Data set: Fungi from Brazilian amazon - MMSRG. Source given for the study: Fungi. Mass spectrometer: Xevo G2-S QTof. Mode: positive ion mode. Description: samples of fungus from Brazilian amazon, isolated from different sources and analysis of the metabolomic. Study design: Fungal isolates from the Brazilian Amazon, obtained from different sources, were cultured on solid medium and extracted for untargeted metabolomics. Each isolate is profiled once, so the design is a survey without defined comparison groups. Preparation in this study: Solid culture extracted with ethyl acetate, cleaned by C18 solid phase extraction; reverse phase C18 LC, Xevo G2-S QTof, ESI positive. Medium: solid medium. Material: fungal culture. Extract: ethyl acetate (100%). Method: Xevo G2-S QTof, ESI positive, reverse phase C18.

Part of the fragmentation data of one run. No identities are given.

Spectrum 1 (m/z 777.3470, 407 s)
strong (>30%): 366.189 741.319 742.321 759.330 760.333 761.339 777.339
medium (5-30%): 364.173 367.193 540.219 572.246 697.330 713.321 723.308 724.312 731.332 743.330 762.347

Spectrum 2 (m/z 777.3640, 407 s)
strong (>30%): 366.191 741.323
medium (5-30%): 244.118 318.171 348.180 364.176 367.193 440.173 537.187 540.223 541.225 558.233 695.318 723.314 724.315 742.329 743.340 759.336

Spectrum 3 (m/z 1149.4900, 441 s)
strong (>30%): 138.018 784.285 785.288
medium (5-30%): 110.096 112.039 123.078 138.091 139.020 140.033 154.049 740.294 786.292 787.293 788.297
weak (<5%): 623.236

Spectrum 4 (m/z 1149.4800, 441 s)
strong (>30%): 784.289 785.293 1149.473
medium (5-30%): 740.299 741.299 786.296 787.297
weak (<5%): 537.166 667.231 668.238 694.294 788.300

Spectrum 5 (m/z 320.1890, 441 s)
strong (>30%): 138.019
medium (5-30%): 112.039 123.080 139.022 140.034
weak (<5%): 124.039 149.023 154.050 164.071 175.072 190.049 198.112 234.111

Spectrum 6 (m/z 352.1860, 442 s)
strong (>30%): 123.081 184.097 210.077 228.088 306.171
medium (5-30%): 112.040 160.097 167.071 182.081 188.092 211.080 220.061 220.097 229.091 230.103 256.082 288.159 307.174

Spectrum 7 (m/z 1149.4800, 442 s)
strong (>30%): 623.245 624.249 625.258 694.295 695.299 696.310 787.299
medium (5-30%): 421.121 491.162 537.168 538.178 610.237 614.231 667.234 697.317 740.300 741.306 785.303

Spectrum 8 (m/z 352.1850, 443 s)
strong (>30%): 112.041 114.093 123.082 124.005 124.078 125.062 138.020 210.079
medium (5-30%): 122.025 140.036 142.089 149.062 166.088 167.073 184.099 192.068 220.100 228.091

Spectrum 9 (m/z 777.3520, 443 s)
strong (>30%): 777.353
medium (5-30%): 759.343 760.348 761.356 762.361
weak (<5%): 124.077 308.115 346.169 364.177 366.198 740.302 741.333 742.332 743.335 743.360 744.349 759.380 763.363

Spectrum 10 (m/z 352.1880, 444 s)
strong (>30%): 138.019
medium (5-30%): 112.040 123.081 124.003 124.076 138.091 139.021 140.035 154.050
weak (<5%): 114.091 125.060 126.056

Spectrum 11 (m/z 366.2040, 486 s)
strong (>30%): 320.187 348.182
medium (5-30%): 123.081 138.019 226.108 234.077 234.113 252.088 270.098 321.190 330.171 349.184

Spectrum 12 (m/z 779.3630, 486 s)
strong (>30%): 322.128 364.175 761.348
medium (5-30%): 123.081 276.124 310.127 323.132 346.164 365.178 366.185 380.170 715.343 716.345 733.352 743.339 744.342 762.352 779.358

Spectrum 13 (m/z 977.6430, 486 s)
strong (>30%): 296.194 298.173 381.246 383.225 678.412
medium (5-30%): 280.163 310.210 355.231 382.248 384.228 395.261 396.266 480.278 565.329 679.415 692.427 763.463 764.465

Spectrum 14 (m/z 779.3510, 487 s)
strong (>30%): 232.097 276.123 364.175
medium (5-30%): 123.081 138.019 138.091 190.050 224.092 234.076 242.102 250.106 270.098 310.128 318.169 322.128 346.165 365.179 366.190

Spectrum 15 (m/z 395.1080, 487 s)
strong (>30%): 167.034 201.091
medium (5-30%): 111.044 128.062 141.070 158.073 173.097 202.095 229.087 281.081 309.077 310.082 323.091
weak (<5%): 115.054 129.068 130.078 186.068 324.098

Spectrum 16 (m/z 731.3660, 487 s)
strong (>30%): 731.373
medium (5-30%): 713.362 714.367
weak (<5%): 366.190 454.265 575.220 576.224 593.233 685.368 695.351 696.354 703.377 715.369

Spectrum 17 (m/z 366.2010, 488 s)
strong (>30%): 138.019
medium (5-30%): 123.081 138.091 139.022 140.034 154.050 224.092 234.113
weak (<5%): 112.039 136.039 139.095 198.113 206.082 234.076 242.102

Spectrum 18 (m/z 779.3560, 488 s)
strong (>30%): 364.175 715.343 743.337 761.348 779.359
medium (5-30%): 310.129 322.128 346.164 365.180 366.189 380.170 716.346 733.352 734.355 744.341 745.343 762.351 763.354
